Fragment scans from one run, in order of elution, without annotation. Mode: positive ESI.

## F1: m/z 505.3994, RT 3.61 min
505.398 999
59.064 202
195.038 113
445.367 111
496.876 88
427.359 82
133.087 71
447.355 65
487.411 65
362.224 45
470.374 39
463.272 39
423.327 33
429.358 29
89.061 28
85.103 26
495.277 22
488.375 22
221.139 19
367.266 19
181.047 17
470.420 17
447.401 17
445.263 17
408.346 16
199.125 15
370.729 15
336.264 15
177.114 15
311.252 14
487.362 13
169.084 13
167.072 13
155.103 12
69.071 12
177.090 11

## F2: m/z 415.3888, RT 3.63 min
59.063 999
415.388 899
397.341 213
303.079 186
161.130 136
151.089 99
109.102 84
71.089 68
137.059 63
151.075 49
57.074 40

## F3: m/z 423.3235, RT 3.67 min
423.324 999
405.340 151
195.035 89
214.988 86
345.316 76
116.969 47
251.164 45
365.223 40
335.262 39
165.091 36
59.065 35
149.133 30
191.178 29
258.984 28
381.358 27
84.090 27
348.146 26
341.271 26
157.097 22
127.118 20
323.123 19
149.022 19
305.195 18
257.033 17
245.187 17
133.104 16
127.092 16
157.049 15
175.105 14
388.327 14
340.186 13
322.156 13
322.219 13
317.323 13
139.035 12
128.068 12

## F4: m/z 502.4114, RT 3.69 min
467.371 999
313.271 557
229.141 413
502.406 270
469.280 125
485.347 120
485.397 110
442.333 100
355.281 81
359.202 64
109.102 59
361.276 58
460.375 44
239.234 37
95.086 36
155.105 35
465.911 29
418.354 28
467.295 24
59.065 23
467.278 22
167.068 22

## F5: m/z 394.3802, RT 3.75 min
59.064 999
394.379 321
232.983 137
293.004 130
377.334 42
149.025 30
150.026 27
148.890 25
353.063 23
352.189 23
195.043 20

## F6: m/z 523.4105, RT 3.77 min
523.415 999
59.065 255
446.124 130
430.086 68
506.406 56
463.252 53
311.295 44
193.087 34
404.358 33
342.019 30
195.036 12
135.115 10

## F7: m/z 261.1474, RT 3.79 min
98.976 999
141.003 372
99.980 270
158.993 258
140.000 233
160.000 207
201.043 155
201.021 154
201.117 116
201.066 77
99.044 54
159.035 52
71.951 23

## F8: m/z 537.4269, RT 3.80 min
477.358 999
417.335 674
519.368 345
151.039 146
153.054 73
379.248 48
449.323 44
351.218 44
389.341 40
337.200 37
277.178 35
357.313 35
305.213 35
365.236 34
249.148 34
393.261 32
389.306 32
59.064 31
301.218 30
399.329 30
333.241 30
291.198 29
323.186 29
179.070 28
429.367 25
371.328 25
235.135 25
245.153 25
231.137 25
361.274 25
287.199 25
347.259 25
193.085 23
263.166 23
169.049 23
273.185 23

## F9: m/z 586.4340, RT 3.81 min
586.437 999
195.036 726
196.040 130
116.968 63
439.350 50
568.286 42
476.359 42
494.368 38
569.429 38
568.426 36
569.380 33
157.097 29
277.193 25
221.137 21
170.106 20
551.514 18
225.136 18
505.371 18
528.400 17
143.081 16
354.241 15
350.256 15

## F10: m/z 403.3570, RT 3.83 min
403.358 999
195.135 55
368.329 43
278.114 37
133.099 32
344.200 31
333.271 31
59.065 26
116.967 24
181.123 23
139.073 20
137.060 20
69.075 19
125.057 13
333.289 10
149.024 7

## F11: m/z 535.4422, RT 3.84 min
445.369 999
427.360 862
535.447 618
503.421 260
165.090 194
398.039 171
195.036 118
517.387 96
59.066 80
440.129 63
517.339 55
440.116 53
97.076 50
409.344 49
479.265 40
452.266 39
444.378 38
429.371 38
427.331 37
399.324 36
217.016 36
115.094 30
59.081 28
517.428 27
517.855 27
205.130 26
191.104 25
428.088 25
415.963 25
371.299 23
345.273 22
479.247 22
303.230 21

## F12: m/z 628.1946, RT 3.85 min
355.070 999
371.101 832
628.194 576
445.123 310
223.064 244
267.000 185
281.051 174
429.086 157
341.018 136
439.343 126
297.083 105
383.240 83
611.169 70
207.032 69
593.159 63
389.109 58
453.359 55
241.072 49
570.170 42
617.172 41
355.209 35
610.435 31
73.051 24
570.787 24
566.716 24
147.066 22

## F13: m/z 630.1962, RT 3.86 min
630.190 999
357.067 362
373.100 251
447.114 208
355.073 177
371.105 136
223.064 125
372.100 117
453.355 96
431.087 88
268.004 86
269.000 81
356.069 78
225.060 77
571.178 75
455.333 67
446.125 56
266.998 55
73.051 49
241.076 49
429.095 47
595.160 46
595.454 46
570.153 45
283.044 42
440.348 32
436.337 31
281.055 29
595.418 27
589.410 27
313.273 27
557.168 27
299.076 26
297.087 26
517.006 26
343.015 26

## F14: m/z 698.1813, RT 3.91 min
638.158 999
698.180 467
594.168 199
656.167 140
521.139 126

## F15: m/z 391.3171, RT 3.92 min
149.023 999
167.034 195
279.159 91
71.089 63
57.074 42
121.029 39
113.134 35
261.148 35

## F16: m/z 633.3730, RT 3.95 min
616.175 999
571.177 870
498.150 731
195.035 590
615.169 280
555.145 254
556.150 233
633.371 200
560.152 145
618.156 116
557.165 105
573.156 98
511.150 69
569.172 53
499.168 49
574.153 49
496.135 48
500.126 35
525.173 35
116.970 34
542.138 34
513.130 33
561.174 30
559.141 30
510.147 28
134.979 27
532.165 23
483.133 23
590.161 23
413.253 22
532.143 22
527.151 21

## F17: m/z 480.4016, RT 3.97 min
403.357 999
480.404 350
445.373 253
420.354 245
153.057 121
462.376 110
462.419 105
445.310 82
463.397 79
427.354 76
397.211 73
90.092 60
139.075 43
463.342 42
192.109 41
336.265 40
392.357 39
165.094 38
163.078 37
223.061 36
322.240 35
71.089 33
280.204 33
417.373 30
414.270 30
392.325 29
151.073 27
279.198 24
69.076 24
85.099 23
223.169 22
123.116 22
196.101 21

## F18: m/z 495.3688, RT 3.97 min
413.266 999
495.365 491
381.334 153
477.344 78
301.142 48
407.354 42
153.054 39
417.337 37
129.056 34
449.357 33
399.339 31
391.373 29
125.060 29
171.066 26
421.375 23
361.345 21
217.078 21

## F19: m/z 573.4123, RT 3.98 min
573.411 999
59.063 199
195.036 55
413.269 54
415.267 41
289.124 23
413.244 20
555.286 16
116.968 11
543.221 8

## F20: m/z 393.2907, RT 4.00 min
149.023 999
150.026 865
151.029 559
393.291 451
168.037 114
167.034 111
169.038 106
281.165 71
280.164 63
71.088 55
113.133 35
57.073 35
263.158 22

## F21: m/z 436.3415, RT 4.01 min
436.342 999
149.023 717
391.286 577
279.157 136
167.033 129
113.135 69
278.209 61
261.146 53
419.311 41
419.343 41
418.369 34
195.033 26
71.087 22
155.081 17
249.205 16

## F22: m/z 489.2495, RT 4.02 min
317.106 999
195.036 574
204.983 466
59.063 321
429.259 275
377.125 184
273.118 172
431.111 157
429.342 157
237.088 146
160.987 144
169.091 123
454.354 121
429.017 78
237.073 58
99.093 57
471.217 41
116.967 41

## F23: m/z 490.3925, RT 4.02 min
490.390 999
100.114 866
318.111 214
455.332 146
391.282 116
83.089 115
204.984 112
195.033 106
59.065 86
427.370 40
149.024 36
429.270 20

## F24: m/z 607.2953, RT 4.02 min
413.266 999
217.018 583
607.294 569
301.144 74
195.033 36
589.403 24

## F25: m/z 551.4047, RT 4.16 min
551.404 999
59.064 317
510.251 148
491.277 137
267.147 93
238.999 83
195.036 59
533.402 53
534.420 49
217.016 31
533.477 31
469.240 25
533.434 22
509.250 22
427.292 20
161.108 20
533.198 18
336.331 18
225.111 17
319.299 17
491.408 17
429.309 16
383.329 15
357.274 15
216.194 14
197.127 14
509.239 13
279.228 13
493.278 13
491.895 13
387.140 11
379.193 11
133.101 11
357.157 11
183.053 10
318.107 10

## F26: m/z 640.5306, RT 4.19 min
640.530 999
623.509 135
311.258 79
195.036 42
335.260 42
605.486 31
367.215 26
353.269 26
133.087 25
465.362 24
582.404 21
295.225 21
177.112 20
623.478 18
587.467 16
293.251 16
447.419 15
277.219 14
197.158 14
243.161 14
493.387 13
341.195 12
495.370 11
446.373 10
241.192 9
446.343 9
638.545 8
341.342 8
59.063 8
149.096 7
217.193 7
476.963 7
446.405 7
429.360 7
371.236 6
347.290 6

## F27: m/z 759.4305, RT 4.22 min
195.036 999
759.431 826
741.560 237
184.074 111
371.053 81
565.399 62
116.967 50
565.080 41
741.516 31
352.261 29

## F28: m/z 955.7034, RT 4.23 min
955.710 999
617.180 66
947.189 51
895.553 47
616.172 38
848.617 28
732.543 25
788.562 18
175.132 18
291.218 16
157.122 14
184.076 14
233.173 12
674.505 12
616.461 12
117.093 11
115.077 11
906.661 11
407.299 11
262.198 10
59.052 10
675.526 9
672.505 9
911.572 9
101.100 9
895.620 9
617.247 8
618.168 7
599.430 7
541.374 7
473.852 6
616.201 6
647.179 5
349.264 5
309.227 5

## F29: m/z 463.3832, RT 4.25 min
463.381 999
445.374 407
59.065 80
362.293 76
428.363 52
319.296 50
381.264 43
139.076 38
417.374 35
361.295 28
347.330 27
399.369 27
421.361 26
151.077 24
203.102 24
427.351 22
166.090 22
177.093 21
204.111 16
125.060 15
175.148 15
127.075 15
178.088 13
403.350 12
167.075 11
245.153 10
373.309 10
165.092 9

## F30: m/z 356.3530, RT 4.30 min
356.351 999
338.312 134
232.984 127
236.975 80
249.189 66
59.070 60
339.318 57
256.968 50
339.339 48
59.064 40
83.102 38
296.013 36
97.098 31
338.262 19
296.169 18
161.094 13
127.083 12
83.087 9

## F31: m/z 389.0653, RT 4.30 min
195.036 999
116.969 334
371.054 181
389.065 69
134.978 44
152.988 22

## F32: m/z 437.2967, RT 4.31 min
377.274 999
395.282 102
59.065 55
378.271 35
420.321 35
419.380 23
149.023 21

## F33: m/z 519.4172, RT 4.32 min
519.415 999
459.278 278
59.064 260
501.351 91
177.056 38
195.036 37
477.375 35
443.356 34
461.358 27
116.973 22
149.060 15
325.175 12
100.116 11
443.331 10
399.325 9
347.286 9

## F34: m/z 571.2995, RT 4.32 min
571.301 999
232.983 169
498.150 138
511.212 124
556.161 123
377.271 90
554.387 82
553.440 68
513.273 39
511.246 39
195.040 36
377.069 34
377.228 34
191.179 32
177.114 31
553.466 27
525.181 26
450.883 25
413.266 23
148.890 21
157.101 14
569.388 14
133.085 13
183.115 12

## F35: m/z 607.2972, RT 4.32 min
413.266 999
607.303 718
217.019 545
301.139 115
371.050 80
547.235 78
411.049 67
195.034 46
589.479 20

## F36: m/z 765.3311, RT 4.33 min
765.331 999
427.011 508
571.167 188
705.119 140
580.542 135
707.203 78
721.193 63
571.411 56
362.271 45
324.904 37
428.016 36
705.171 31
705.265 31
195.035 16
735.463 16
723.113 16
580.516 14

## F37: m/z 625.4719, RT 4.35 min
625.471 999
59.065 168
237.082 151
607.418 122
195.036 97
565.408 39
521.316 38
581.263 34
565.160 31
565.341 31
563.294 31
607.531 24
547.257 23
59.078 23
520.258 23
519.303 23
431.106 21
607.402 16
565.438 16
565.244 16
235.179 15
116.967 14
459.173 14
341.306 12
304.197 12
207.140 9
607.496 8
581.206 8

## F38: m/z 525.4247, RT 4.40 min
525.420 999
376.289 358
508.307 340
479.377 279
59.065 186
507.234 115
448.305 108
507.367 86
361.331 73
360.323 73
356.740 72
356.230 72
484.369 56
465.333 55
171.120 50
192.984 35
59.075 29
490.431 28
188.108 17
162.951 16
137.060 15

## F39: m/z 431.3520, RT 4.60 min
431.352 999
237.082 747
195.035 403
167.070 224
116.967 156
413.339 50
385.347 26
181.085 24
134.976 24
151.075 21
413.376 20
166.091 19
189.136 18
322.311 18
165.090 17
175.075 16
152.991 15

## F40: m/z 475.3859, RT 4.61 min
475.390 999
415.352 453
59.064 164
440.354 144
325.182 123
392.274 102
374.160 99
59.075 92
457.400 73
415.304 70
360.322 65
149.023 42
195.034 36
153.056 21
151.071 21

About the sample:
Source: Homo sapiens
Material: white subcutaneous adipose tissue
Method: QTOF positive mode
Data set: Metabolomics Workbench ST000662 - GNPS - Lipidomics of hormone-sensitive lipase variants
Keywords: Metabolomics Workbench, ST000662, MS analysis
MassIVE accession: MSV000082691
